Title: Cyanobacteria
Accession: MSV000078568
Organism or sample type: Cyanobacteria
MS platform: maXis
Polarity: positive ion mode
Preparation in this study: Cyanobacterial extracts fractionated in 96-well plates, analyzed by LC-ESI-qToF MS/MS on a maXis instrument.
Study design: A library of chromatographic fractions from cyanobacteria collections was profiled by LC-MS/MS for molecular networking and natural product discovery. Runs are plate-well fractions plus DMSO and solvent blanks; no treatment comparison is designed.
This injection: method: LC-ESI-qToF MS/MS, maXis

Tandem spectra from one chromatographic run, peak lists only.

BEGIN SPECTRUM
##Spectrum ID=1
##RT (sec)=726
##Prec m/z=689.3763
173.0842[0.25]
177.0888[0.29]
192.1503[0.26]
200.9510[0.23]
226.9539[0.27]
230.1627[0.28]
257.2324[0.31]
271.0779[0.27]
411.1940[0.22]
451.0862[0.23]
461.8373[0.26]
469.9254[0.22]
486.0722[0.25]
619.1985[0.23]
620.1842[0.22]
634.4172[0.23]
685.4387[0.48]
685.5186[0.23]
686.4410[1.00]
686.4955[0.29]
687.3798[0.24]
687.4949[0.78]
END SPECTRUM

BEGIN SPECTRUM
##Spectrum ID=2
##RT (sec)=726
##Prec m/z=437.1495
80.9973[0.47]
141.1271[0.46]
179.1442[0.57]
252.8851[0.72]
267.0775[0.52]
297.9419[0.52]
301.1722[0.60]
301.2033[0.60]
302.1779[0.49]
320.8666[0.60]
327.1164[0.52]
351.1245[0.60]
374.2558[0.43]
375.2075[0.58]
387.2509[0.48]
434.2858[0.32]
435.1368[0.46]
435.1659[0.47]
435.2149[0.52]
435.2891[1.00]
END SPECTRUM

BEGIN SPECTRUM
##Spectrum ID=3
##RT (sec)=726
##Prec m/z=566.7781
90.9752[0.09]
158.9620[0.35]
159.9657[0.10]
161.0169[0.09]
226.9497[0.48]
283.3194[0.10]
294.9373[0.08]
296.3298[0.10]
309.1669[0.09]
359.1187[0.10]
362.9261[1.00]
364.9358[0.09]
430.9143[0.11]
493.5630[0.09]
520.5855[0.13]
521.5946[0.10]
522.5527[0.19]
523.5634[0.18]
529.8268[0.13]
530.5218[0.09]
563.8504[0.15]
564.9802[0.09]
END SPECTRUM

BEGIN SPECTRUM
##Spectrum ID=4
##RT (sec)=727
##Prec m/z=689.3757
129.9883[0.28]
151.1342[0.32]
158.9630[0.43]
167.1746[0.28]
226.9512[1.00]
265.9568[0.30]
269.2081[0.28]
362.9305[0.28]
364.2876[0.27]
401.9337[0.43]
482.9488[0.27]
559.8596[0.30]
566.9156[0.28]
567.3942[0.30]
573.3057[0.33]
682.5322[0.29]
685.4297[0.70]
686.4534[0.80]
686.4905[0.75]
686.7998[0.41]
687.3916[0.35]
687.4981[0.83]
END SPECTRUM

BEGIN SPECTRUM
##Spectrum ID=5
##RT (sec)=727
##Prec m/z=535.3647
91.0510[0.54]
129.9848[0.40]
158.9604[0.43]
194.1134[0.54]
197.1358[0.53]
226.9458[0.50]
265.9583[1.00]
283.2822[0.40]
285.2985[0.42]
401.9336[0.64]
403.0754[0.41]
409.1922[0.55]
409.7905[0.39]
468.5187[0.40]
471.7917[0.58]
494.5084[0.47]
510.7643[0.50]
532.3530[0.67]
532.5386[0.69]
533.2943[0.42]
533.3621[0.64]
533.5413[0.46]
END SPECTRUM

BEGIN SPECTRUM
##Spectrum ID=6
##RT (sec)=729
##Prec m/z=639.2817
109.1007[0.58]
150.1301[0.48]
199.0313[0.52]
199.0930[0.58]
226.9445[0.69]
231.2137[0.52]
247.1113[0.54]
252.8875[0.64]
259.1178[0.49]
283.2665[0.51]
311.3353[0.54]
336.9116[0.53]
348.1580[0.63]
363.9261[0.53]
492.5555[0.61]
497.2760[0.71]
569.3077[1.00]
569.3570[0.81]
578.9307[0.51]
601.2755[0.49]
604.5294[0.49]
607.4193[0.61]
END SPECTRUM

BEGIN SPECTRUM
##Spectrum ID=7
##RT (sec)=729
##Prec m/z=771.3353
158.9611[0.26]
186.1024[0.19]
226.9482[1.00]
297.1618[0.21]
301.2108[0.18]
327.1513[0.18]
430.9152[0.38]
449.2978[0.50]
457.3142[0.17]
494.5655[0.26]
498.9020[0.17]
499.9150[0.18]
634.8779[0.21]
701.4207[0.18]
704.8397[0.18]
705.5382[0.45]
706.5565[0.27]
727.5190[0.41]
728.5101[0.18]
729.5113[0.23]
769.4421[0.22]
769.5428[0.18]
END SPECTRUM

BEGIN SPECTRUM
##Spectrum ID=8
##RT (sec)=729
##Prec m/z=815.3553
122.0910[0.25]
123.1188[0.31]
130.1627[0.25]
150.1241[1.00]
158.9605[0.27]
204.0423[0.26]
226.9513[0.36]
362.9171[0.25]
379.1750[0.26]
381.2003[0.26]
391.9154[0.28]
419.2286[0.28]
494.5547[0.28]
507.8758[0.27]
522.3039[0.25]
535.2617[0.50]
540.3052[0.44]
706.5526[0.29]
753.6990[0.25]
811.7595[0.25]
812.7328[0.37]
813.5461[0.27]
END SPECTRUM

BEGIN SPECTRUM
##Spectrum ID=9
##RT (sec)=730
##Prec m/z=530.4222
140.1665[0.23]
158.9595[0.37]
177.1125[0.23]
192.1005[0.29]
226.9508[1.00]
242.1109[0.32]
260.0834[0.23]
345.0951[0.33]
354.7164[0.25]
361.1083[0.28]
361.1499[0.25]
362.9293[0.29]
363.1597[0.40]
395.2361[0.30]
430.3349[0.26]
465.1139[0.24]
487.3228[0.25]
491.2841[0.32]
527.2780[0.26]
527.3604[0.28]
528.6201[0.24]
530.4218[0.37]
END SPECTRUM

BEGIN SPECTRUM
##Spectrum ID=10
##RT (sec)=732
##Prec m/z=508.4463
116.0728[0.27]
128.0641[0.28]
243.0410[0.27]
254.2112[0.58]
256.1844[0.99]
257.1886[0.39]
284.2038[1.00]
284.2382[0.44]
286.2273[0.30]
327.2576[0.27]
328.8034[0.28]
345.4114[0.26]
347.6631[0.28]
371.0580[0.41]
441.1673[0.41]
449.2854[0.27]
475.1604[0.30]
494.3141[0.29]
505.1434[0.30]
505.7741[0.33]
506.2037[0.26]
506.4101[0.28]
END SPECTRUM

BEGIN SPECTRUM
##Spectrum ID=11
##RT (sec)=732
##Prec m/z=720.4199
137.0837[0.17]
158.9136[0.31]
193.1077[0.15]
200.9009[0.17]
226.8859[0.40]
238.0087[0.17]
272.1175[0.18]
295.0420[0.18]
311.1991[0.17]
362.7998[0.16]
412.1662[0.17]
425.1664[0.14]
469.0049[0.17]
602.8363[0.19]
620.2672[0.19]
685.2305[0.24]
716.3121[1.00]
717.1998[0.15]
717.3130[0.51]
718.2271[0.15]
718.3163[0.22]
718.5942[0.20]
END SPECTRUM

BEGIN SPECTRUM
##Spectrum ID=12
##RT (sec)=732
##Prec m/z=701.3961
151.0277[0.29]
158.9125[0.71]
158.9472[0.25]
173.0209[0.20]
226.8817[0.98]
265.8755[0.21]
276.9969[0.56]
337.0361[0.21]
359.0186[0.21]
362.8179[0.30]
415.0227[0.20]
430.7847[1.00]
449.1660[0.25]
496.1603[0.21]
498.7429[0.45]
498.7791[0.45]
566.7220[0.37]
697.2343[0.44]
698.2650[0.23]
699.1730[0.25]
699.2564[0.30]
699.3207[0.82]
END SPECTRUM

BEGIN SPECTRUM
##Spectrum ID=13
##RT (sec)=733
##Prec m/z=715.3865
138.9860[0.51]
158.8658[0.37]
168.9743[0.33]
226.8144[0.49]
317.9715[0.37]
362.7092[0.60]
379.6914[0.38]
494.2746[0.36]
587.0852[0.49]
600.7635[0.35]
649.1143[0.40]
651.4529[0.38]
655.1099[0.98]
656.1193[0.60]
711.0165[0.91]
712.0005[0.41]
712.0702[0.38]
712.1627[0.96]
712.2275[0.37]
713.0024[0.78]
713.0837[1.00]
713.1738[0.90]
END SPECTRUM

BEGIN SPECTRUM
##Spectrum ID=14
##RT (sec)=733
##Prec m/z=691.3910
135.0383[0.04]
164.9978[0.03]
197.0171[0.04]
256.9496[0.05]
265.8015[0.03]
270.9115[0.04]
275.0071[0.04]
298.7274[0.04]
362.7259[0.04]
386.0591[0.03]
430.6575[0.03]
467.5395[0.04]
519.2717[0.03]
687.0795[0.08]
687.5523[0.05]
688.0919[0.05]
688.2080[0.04]
688.4742[0.04]
688.9337[0.05]
688.9771[0.06]
689.0931[1.00]
689.7796[0.04]
END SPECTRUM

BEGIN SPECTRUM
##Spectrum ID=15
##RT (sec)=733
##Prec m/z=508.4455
187.9818[0.38]
226.8141[0.35]
232.8411[0.36]
256.1092[1.00]
256.1512[0.37]
257.1073[0.45]
270.1534[0.30]
271.1526[0.34]
284.1219[0.82]
285.1234[0.31]
346.9702[0.48]
392.9371[0.36]
436.9700[0.31]
441.0321[0.56]
454.8905[0.31]
470.8227[0.36]
492.9957[0.31]
504.9304[0.31]
504.9752[0.57]
505.2176[0.32]
505.3461[0.37]
506.2614[0.35]
END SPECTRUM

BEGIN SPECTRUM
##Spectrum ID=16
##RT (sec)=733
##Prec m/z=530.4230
158.8647[0.31]
193.9605[0.35]
208.0538[0.34]
226.8128[1.00]
261.9414[0.31]
265.8018[0.35]
288.9113[0.29]
291.0555[0.30]
305.0244[0.37]
305.9667[0.35]
308.9279[0.37]
324.8399[0.41]
332.9167[0.32]
360.8870[0.32]
362.6993[0.32]
389.0588[0.34]
397.9885[0.30]
463.4966[0.31]
500.2880[0.31]
526.9703[0.46]
527.9700[0.29]
528.2368[0.51]
END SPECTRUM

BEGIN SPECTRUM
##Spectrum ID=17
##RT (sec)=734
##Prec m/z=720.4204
158.8678[0.30]
214.0209[0.18]
222.9946[0.20]
226.8112[0.63]
287.0344[0.21]
400.9863[0.18]
417.9842[0.18]
425.0043[0.15]
441.0617[0.17]
454.8905[0.15]
494.2581[0.23]
498.6051[0.16]
552.0707[0.16]
656.1137[0.21]
656.9732[0.18]
715.3665[0.15]
716.0978[1.00]
716.3599[0.19]
717.1010[0.79]
717.2330[0.18]
718.1136[0.29]
718.3757[0.23]
END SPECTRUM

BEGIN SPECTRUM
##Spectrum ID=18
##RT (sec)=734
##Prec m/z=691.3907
136.9772[0.05]
158.0115[0.08]
223.9827[0.05]
228.9723[0.06]
231.0727[0.06]
265.7975[0.08]
270.9132[0.07]
348.9603[0.07]
520.0264[0.06]
524.9662[0.07]
527.9219[0.07]
541.9678[0.05]
624.1084[0.05]
661.1683[0.05]
670.4329[0.06]
676.1363[0.07]
687.0827[0.09]
688.0859[0.17]
688.3519[0.06]
688.9885[0.08]
689.0955[1.00]
689.2316[0.06]
END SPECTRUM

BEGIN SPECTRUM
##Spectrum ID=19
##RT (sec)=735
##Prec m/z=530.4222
190.9148[0.36]
226.8119[0.53]
247.8744[0.53]
265.8070[0.40]
294.7623[0.34]
327.8308[0.46]
382.0453[0.37]
384.9201[0.38]
392.9740[0.37]
445.0018[0.34]
458.9784[0.36]
475.0639[0.34]
492.9843[0.35]
496.0276[0.49]
498.0077[0.30]
526.9734[1.00]
528.0949[0.28]
528.2057[0.31]
528.2418[0.28]
528.4897[0.48]
END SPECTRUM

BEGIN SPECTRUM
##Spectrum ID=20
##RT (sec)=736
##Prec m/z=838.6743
108.0137[0.11]
158.8653[0.26]
226.8124[1.00]
227.8164[0.17]
228.8282[0.11]
265.7964[0.13]
292.7889[0.11]
294.7632[0.28]
321.0473[0.11]
345.7006[0.10]
362.7021[0.18]
426.0139[0.11]
494.2774[0.10]
566.5504[0.25]
568.5575[0.12]
595.5145[0.10]
634.4924[0.22]
635.5333[0.11]
688.9235[0.10]
702.4391[0.34]
772.0369[0.13]
837.1456[0.10]
END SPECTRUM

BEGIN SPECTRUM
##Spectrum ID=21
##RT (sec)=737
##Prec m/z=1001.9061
158.8673[0.05]
221.9948[0.05]
226.8131[0.16]
294.7527[0.05]
341.8023[0.05]
348.9964[0.05]
362.6995[0.05]
392.9767[0.05]
419.9347[0.05]
494.2680[1.00]
495.2667[0.26]
496.2122[0.05]
496.2666[0.13]
508.2354[0.07]
723.7710[0.06]
732.6010[0.06]
866.5098[0.05]
997.0078[0.04]
997.1082[0.08]
999.0511[0.09]
999.2388[0.06]
1000.2828[0.04]
END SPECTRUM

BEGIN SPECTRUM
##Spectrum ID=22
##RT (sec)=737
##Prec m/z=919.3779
226.8127[0.36]
476.9715[0.54]
490.9439[0.31]
505.9576[0.66]
517.9179[0.72]
518.9155[0.37]
530.9159[0.38]
534.9426[0.57]
535.9161[0.50]
548.9169[0.39]
562.9214[1.00]
563.9277[0.38]
577.9359[0.90]
578.9424[0.53]
590.8984[0.43]
603.8994[0.65]
604.9012[0.39]
621.9023[0.61]
650.8893[0.56]
718.9160[0.28]
900.9943[0.44]
902.0075[0.30]
END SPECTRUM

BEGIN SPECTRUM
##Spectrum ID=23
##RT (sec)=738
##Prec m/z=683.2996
151.0382[0.68]
152.9973[0.66]
162.0268[0.59]
218.7817[0.62]
226.8114[0.97]
242.9901[0.58]
265.0896[0.57]
268.9805[0.59]
294.7661[0.76]
300.7902[0.61]
310.7800[0.58]
311.1027[0.89]
313.0635[0.70]
346.9736[0.61]
495.2701[0.57]
507.2660[0.72]
518.0324[0.61]
519.0261[0.61]
612.9850[1.00]
650.5592[0.76]
663.4947[0.58]
681.5546[0.64]
END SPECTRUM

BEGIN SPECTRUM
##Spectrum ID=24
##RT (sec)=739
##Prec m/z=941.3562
226.8116[0.70]
362.7018[0.73]
430.6538[0.43]
494.2723[0.41]
498.9080[0.68]
499.9265[0.45]
513.9208[0.41]
523.2850[0.44]
526.9333[0.47]
536.9068[0.48]
539.8895[1.00]
549.9006[0.56]
556.8789[0.69]
557.8920[0.80]
558.8857[0.93]
570.8879[0.65]
571.8830[0.50]
625.8625[0.49]
642.8615[0.62]
664.8371[0.59]
672.8478[0.75]
922.9695[0.53]
END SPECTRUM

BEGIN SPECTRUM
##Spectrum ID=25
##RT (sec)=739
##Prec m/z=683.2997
136.0041[0.68]
150.0379[0.62]
172.9747[0.71]
213.9689[0.54]
219.0795[0.56]
226.8164[1.00]
259.0780[0.46]
259.7540[0.48]
271.0044[0.47]
272.0107[0.51]
340.8105[0.47]
362.7059[0.70]
428.9864[0.65]
430.6748[0.52]
496.9885[0.54]
612.9648[0.71]
613.0252[0.48]
615.1261[0.51]
623.1633[0.54]
641.1881[0.52]
679.8694[0.61]
680.1041[0.53]
END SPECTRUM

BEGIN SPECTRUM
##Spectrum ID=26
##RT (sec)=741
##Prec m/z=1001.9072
226.8143[0.06]
227.8235[0.04]
294.7625[0.04]
298.8805[0.05]
343.0312[0.04]
354.8634[0.07]
356.8470[0.05]
358.8074[0.07]
362.7094[0.10]
370.8781[0.05]
414.8460[0.06]
494.2635[1.00]
495.2682[0.39]
495.4185[0.05]
496.2769[0.05]
508.2356[0.09]
508.3192[0.04]
702.4302[0.04]
742.2690[0.04]
760.3818[0.04]
848.2486[0.04]
975.3054[0.05]
END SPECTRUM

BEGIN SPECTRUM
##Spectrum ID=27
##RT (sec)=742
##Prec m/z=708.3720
188.0340[0.07]
226.8099[0.08]
430.6519[0.10]
438.9236[0.25]
439.9272[0.09]
441.0099[0.08]
494.9529[1.00]
495.9552[0.45]
550.9795[0.46]
551.9856[0.16]
607.0037[0.21]
608.0078[0.11]
609.0052[0.08]
641.1005[0.08]
663.0319[0.65]
663.9743[0.07]
664.0402[0.45]
665.0349[0.09]
673.0880[0.08]
675.5054[0.07]
705.0948[0.10]
706.0532[0.12]
END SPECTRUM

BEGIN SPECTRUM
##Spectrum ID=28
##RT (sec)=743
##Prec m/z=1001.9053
158.8643[0.07]
226.8045[0.15]
239.9453[0.06]
267.8263[0.08]
282.7794[0.06]
320.6893[0.06]
335.0052[0.07]
362.6965[0.13]
423.8658[0.06]
494.2522[1.00]
495.2560[0.42]
496.2589[0.19]
498.0226[0.07]
508.2163[0.08]
515.4481[0.06]
545.9734[0.06]
629.0485[0.07]
685.0012[0.10]
770.3555[0.07]
863.2684[0.06]
997.0857[0.06]
999.9785[0.07]
END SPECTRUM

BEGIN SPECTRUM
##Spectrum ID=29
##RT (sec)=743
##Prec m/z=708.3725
158.8581[0.03]
226.8069[0.04]
382.8899[0.06]
383.8910[0.04]
438.9182[0.16]
439.9167[0.08]
494.9405[0.96]
495.9410[0.32]
496.9417[0.08]
550.9664[0.50]
551.9666[0.16]
553.9673[0.03]
606.9894[0.20]
608.0004[0.03]
633.1063[0.03]
663.0179[1.00]
664.0203[0.44]
665.0232[0.12]
666.0154[0.05]
673.0702[0.04]
705.0721[0.05]
706.0880[0.06]
END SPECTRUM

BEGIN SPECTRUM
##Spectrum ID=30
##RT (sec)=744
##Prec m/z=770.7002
108.0092[1.00]
109.0128[0.19]
110.0123[0.11]
159.8586[0.14]
210.0651[0.11]
226.8021[0.99]
344.8032[0.12]
362.6885[0.23]
363.7148[0.13]
440.9969[0.12]
481.0310[0.12]
498.5698[0.39]
507.0435[0.12]
566.5160[0.21]
632.0254[0.11]
634.4684[0.17]
684.9967[0.15]
700.9431[0.15]
701.0468[0.17]
767.1274[0.12]
768.9447[0.22]
769.0602[0.23]
END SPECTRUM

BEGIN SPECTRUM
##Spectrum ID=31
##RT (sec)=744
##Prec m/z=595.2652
126.9527[0.25]
137.0405[0.23]
150.0373[0.28]
158.8605[0.47]
199.9776[0.23]
226.8039[0.52]
252.1129[0.23]
256.7963[0.22]
265.7958[0.24]
282.1241[0.28]
283.1240[0.23]
466.9525[0.27]
507.3929[0.30]
509.9456[0.23]
524.9435[1.00]
525.9568[0.24]
546.9233[0.43]
558.1962[0.23]
562.4904[0.24]
592.9240[0.41]
592.9625[0.36]
593.0013[0.39]
END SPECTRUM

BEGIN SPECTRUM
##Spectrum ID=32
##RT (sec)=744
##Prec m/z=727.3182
684.9874[1.00]
685.9895[0.49]
686.9914[0.12]
END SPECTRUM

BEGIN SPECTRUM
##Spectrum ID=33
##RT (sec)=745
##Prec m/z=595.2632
212.9630[0.44]
221.8760[0.64]
226.8023[0.94]
227.0494[0.44]
238.9968[0.59]
268.1206[0.50]
282.1532[0.53]
294.7581[0.51]
330.9453[0.45]
352.9272[0.50]
360.9467[0.48]
370.9273[0.47]
437.1932[0.60]
458.5428[0.50]
482.2516[0.44]
512.4758[0.50]
514.9690[0.55]
524.9389[1.00]
525.9469[0.45]
529.4600[0.53]
591.0936[0.53]
592.9318[0.68]
END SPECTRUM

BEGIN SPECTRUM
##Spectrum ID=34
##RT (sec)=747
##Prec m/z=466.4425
109.0250[0.37]
158.8559[0.49]
216.7706[0.36]
226.8029[1.00]
242.1204[0.35]
243.1287[0.38]
263.0290[0.45]
265.7845[0.74]
266.7877[0.36]
269.0473[0.39]
384.9323[0.41]
459.3177[0.54]
462.8586[0.39]
462.9936[0.78]
463.1891[0.39]
463.4662[0.61]
463.9968[0.77]
464.1133[0.47]
464.4605[0.42]
464.9345[0.72]
END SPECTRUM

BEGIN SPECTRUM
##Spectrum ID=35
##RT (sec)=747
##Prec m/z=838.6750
158.8577[0.19]
172.9643[1.00]
174.0113[0.15]
175.0073[0.12]
176.0243[0.34]
178.0401[0.07]
178.9969[0.07]
226.8007[0.56]
314.9743[0.07]
362.6860[0.19]
498.5660[0.16]
509.9986[0.07]
566.5150[0.18]
572.7096[0.07]
588.0823[0.07]
634.4585[0.28]
684.9727[0.11]
685.9921[0.09]
700.8923[0.07]
702.3979[0.43]
770.3427[0.10]
824.2109[0.08]
END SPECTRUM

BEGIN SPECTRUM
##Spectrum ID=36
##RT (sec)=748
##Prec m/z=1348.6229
226.8055[0.10]
358.7894[0.03]
362.6807[0.03]
498.5664[0.04]
566.5095[0.04]
596.5082[0.03]
612.8154[0.03]
664.0170[0.03]
684.7382[0.03]
684.9861[1.00]
685.9900[0.52]
686.9899[0.19]
687.9997[0.04]
688.9877[0.03]
689.0468[0.07]
691.0792[0.03]
758.7647[0.04]
974.1783[0.04]
1070.8564[0.04]
1219.3766[0.04]
1332.5665[0.03]
1347.0123[0.17]
END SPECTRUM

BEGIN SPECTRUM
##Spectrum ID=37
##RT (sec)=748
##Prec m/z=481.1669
95.0237[0.75]
107.8965[0.54]
226.8044[0.46]
257.9353[0.61]
348.9523[0.51]
358.9590[0.51]
360.1131[0.44]
440.6618[0.48]
441.0074[1.00]
478.1687[0.49]
478.2032[0.49]
478.9607[0.49]
479.0478[0.44]
479.2393[0.48]
END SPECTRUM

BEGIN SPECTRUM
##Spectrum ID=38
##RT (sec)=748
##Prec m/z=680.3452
132.8948[0.03]
158.8591[0.04]
190.9895[0.03]
226.8064[0.03]
273.1357[0.04]
382.8872[0.08]
438.9120[0.14]
439.9140[0.11]
494.9426[0.54]
494.9965[0.05]
495.9458[0.16]
496.9467[0.08]
550.9677[0.35]
551.9694[0.10]
552.9709[0.03]
606.9907[0.12]
607.9868[0.03]
612.9343[0.04]
663.0171[1.00]
664.0209[0.32]
665.0261[0.10]
677.0587[0.04]
END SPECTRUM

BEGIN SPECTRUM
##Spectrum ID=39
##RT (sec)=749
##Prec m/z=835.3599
170.9454[0.07]
171.0456[0.05]
172.9637[1.00]
173.9674[0.09]
226.7534[0.05]
226.8012[0.52]
227.8015[0.05]
289.7185[0.05]
362.6912[0.18]
498.5788[0.08]
563.1130[0.05]
566.5155[0.23]
634.4554[0.07]
635.4652[0.09]
702.4036[0.09]
702.4866[0.05]
703.4009[0.06]
770.3795[0.06]
770.9730[0.05]
776.1501[0.05]
831.0834[0.06]
831.9690[0.06]
END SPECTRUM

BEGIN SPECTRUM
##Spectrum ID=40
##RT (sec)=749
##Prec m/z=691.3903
216.7794[0.24]
224.8217[0.14]
226.8069[0.25]
265.8048[0.17]
361.9698[0.16]
418.9242[0.14]
494.9441[0.63]
495.9737[0.15]
550.9807[0.25]
551.9800[0.28]
663.0264[0.26]
664.0330[0.21]
665.6348[0.16]
673.0093[0.15]
686.7382[0.14]
687.0078[1.00]
687.0812[0.14]
688.0083[0.72]
688.2820[0.15]
689.0127[0.17]
689.0627[0.15]
689.1085[0.18]
END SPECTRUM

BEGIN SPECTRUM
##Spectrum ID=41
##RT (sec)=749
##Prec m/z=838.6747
126.0471[0.08]
158.8620[0.23]
161.9209[0.08]
172.9679[0.73]
173.0010[0.09]
173.9689[0.17]
176.0267[0.13]
177.0333[0.10]
226.8061[1.00]
228.8164[0.08]
294.7494[0.10]
362.7015[0.16]
498.5895[0.12]
566.5291[0.31]
634.4771[0.09]
635.4694[0.12]
684.9947[0.10]
686.0190[0.10]
702.4193[0.17]
770.3621[0.12]
834.9948[0.30]
835.9810[0.09]
END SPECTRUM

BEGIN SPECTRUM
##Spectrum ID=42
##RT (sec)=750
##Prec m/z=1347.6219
158.8576[0.05]
226.8055[0.05]
322.0366[0.03]
363.7086[0.03]
447.9673[0.03]
498.5715[0.04]
578.9589[0.03]
634.4720[0.05]
663.0264[0.04]
664.0385[0.04]
684.0406[0.03]
685.0024[1.00]
686.0053[0.32]
687.0015[0.13]
688.0134[0.03]
689.3105[0.03]
691.0784[0.04]
704.0183[0.03]
782.4703[0.03]
850.3234[0.03]
992.7809[0.03]
1178.0078[0.04]
END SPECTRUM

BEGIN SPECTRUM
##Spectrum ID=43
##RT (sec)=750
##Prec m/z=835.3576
135.0205[0.06]
158.8612[0.09]
172.9679[1.00]
173.9695[0.28]
176.0308[0.08]
178.0104[0.06]
226.8076[0.65]
252.9213[0.05]
362.6965[0.12]
470.9688[0.05]
498.5817[0.06]
503.0045[0.07]
528.7002[0.05]
561.5078[0.06]
566.5252[0.21]
634.4787[0.06]
684.9954[0.09]
685.9998[0.08]
700.1266[0.06]
702.4166[0.09]
703.4147[0.05]
770.3588[0.11]
END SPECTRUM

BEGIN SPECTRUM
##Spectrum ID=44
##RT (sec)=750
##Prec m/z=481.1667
166.9612[0.32]
198.9734[0.48]
202.7624[0.36]
209.9082[0.31]
214.9411[0.31]
226.8011[1.00]
242.1282[0.35]
258.9516[0.44]
259.9128[0.46]
281.9599[0.32]
374.9626[0.39]
394.9550[0.34]
412.0638[0.37]
416.9966[0.49]
441.0182[0.78]
478.2253[0.26]
478.4361[0.31]
478.9192[0.41]
END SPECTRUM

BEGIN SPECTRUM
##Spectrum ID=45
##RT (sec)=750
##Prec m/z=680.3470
134.9211[0.07]
156.8533[0.07]
183.9995[0.09]
226.8058[0.16]
274.9827[0.07]
286.0126[0.06]
382.8911[0.14]
428.8164[0.09]
438.9265[0.19]
439.9240[0.12]
494.9521[1.00]
495.9526[0.57]
540.5664[0.06]
550.9800[0.46]
551.9819[0.12]
607.0063[0.08]
608.0055[0.12]
612.9534[0.19]
663.0316[0.94]
664.0337[0.47]
665.0400[0.12]
677.0844[0.08]
END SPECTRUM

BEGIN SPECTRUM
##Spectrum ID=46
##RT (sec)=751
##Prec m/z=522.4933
171.9737[0.03]
184.8509[0.04]
226.9055[0.02]
250.8906[0.03]
252.8325[0.03]
271.2698[0.03]
318.7935[0.03]
320.8001[0.03]
330.7834[0.02]
366.8299[0.02]
381.0803[0.03]
387.1477[0.03]
388.7819[0.02]
390.1797[0.03]
408.6724[0.03]
411.9812[0.03]
415.1412[0.03]
442.2061[0.02]
480.4227[0.02]
486.1920[0.04]
520.4823[0.05]
522.4932[1.00]
END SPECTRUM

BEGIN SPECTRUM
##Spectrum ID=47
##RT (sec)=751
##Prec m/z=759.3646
94.0465[0.14]
95.0440[0.11]
150.1012[0.09]
226.9080[0.14]
265.9040[0.11]
295.0641[0.08]
362.8586[0.10]
430.6969[0.12]
495.1681[0.10]
554.8114[0.09]
563.4802[0.11]
685.3000[0.10]
687.3406[0.12]
691.3938[1.00]
692.3851[0.27]
694.3953[0.09]
694.8724[0.10]
727.3598[0.09]
756.3036[0.18]
756.3821[0.17]
756.8536[0.13]
759.3731[0.13]
END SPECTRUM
